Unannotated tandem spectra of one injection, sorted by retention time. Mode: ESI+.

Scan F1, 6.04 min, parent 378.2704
(378.2659,449)
(361.3029,53)
(317.9114,50)
(300.9140,49)
(297.0166,96)
(284.9681,71)
(279.1040,117)
(279.0971,163)
(257.9693,999)
(256.9769,179)
(256.9621,605)
(255.9730,179)
(212.1075,41)
(162.9494,54)
(100.1148,56)
(98.9801,97)
(88.1139,66)

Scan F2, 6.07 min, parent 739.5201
(680.5009,999)
(556.5076,625)
(146.9805,24)
(59.0641,22)

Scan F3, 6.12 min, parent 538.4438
(538.4460,41)
(521.4155,243)
(489.3998,999)
(433.3390,147)
(281.0484,30)
(209.1132,102)
(153.0570,110)

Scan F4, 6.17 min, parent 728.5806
(728.5789,128)
(717.5884,999)
(557.5166,45)
(556.5040,89)
(184.0757,56)
(184.0702,56)

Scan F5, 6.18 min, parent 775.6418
(775.6451,162)
(717.5911,999)
(184.0724,269)

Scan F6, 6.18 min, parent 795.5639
(795.5638,999)
(579.5329,23)
(262.0551,282)
(184.9706,34)

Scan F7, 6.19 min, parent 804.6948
(804.6861,112)
(773.5125,16)
(717.5911,999)
(717.4554,20)
(414.2819,26)
(413.2800,25)
(413.2632,72)
(184.0716,195)

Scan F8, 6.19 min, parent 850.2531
(850.2579,999)
(815.2021,326)
(790.5095,250)
(790.4780,107)
(789.5279,178)
(789.4967,238)
(789.4775,71)
(718.6071,340)
(579.5377,418)
(579.5010,122)
(503.1054,142)
(429.0849,53)
(371.1075,204)
(371.0948,244)
(355.0686,422)
(341.0171,55)
(324.9928,69)
(281.0521,376)
(266.9960,83)
(184.0752,149)

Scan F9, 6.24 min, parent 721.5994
(721.6044,999)
(703.5955,15)
(187.0810,25)
(186.0778,93)
(185.0774,86)
(184.0732,153)

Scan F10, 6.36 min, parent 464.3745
(464.3745,999)
(429.0952,43)
(299.9683,108)
(171.1339,27)
(88.1179,98)
(74.0979,381)

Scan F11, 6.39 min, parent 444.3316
(444.3357,999)
(427.3734,136)
(427.3085,989)
(315.1778,410)
(217.9659,195)
(209.1147,191)
(185.1119,45)

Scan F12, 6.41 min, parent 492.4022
(492.4051,999)
(475.3104,143)
(419.2367,50)
(419.2237,50)
(363.1911,31)
(363.1696,140)
(102.1281,839)
(101.1106,25)
(60.0844,13)

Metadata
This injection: method: QTOF positive mode; material: lipid standards; run type: standard
Dataset: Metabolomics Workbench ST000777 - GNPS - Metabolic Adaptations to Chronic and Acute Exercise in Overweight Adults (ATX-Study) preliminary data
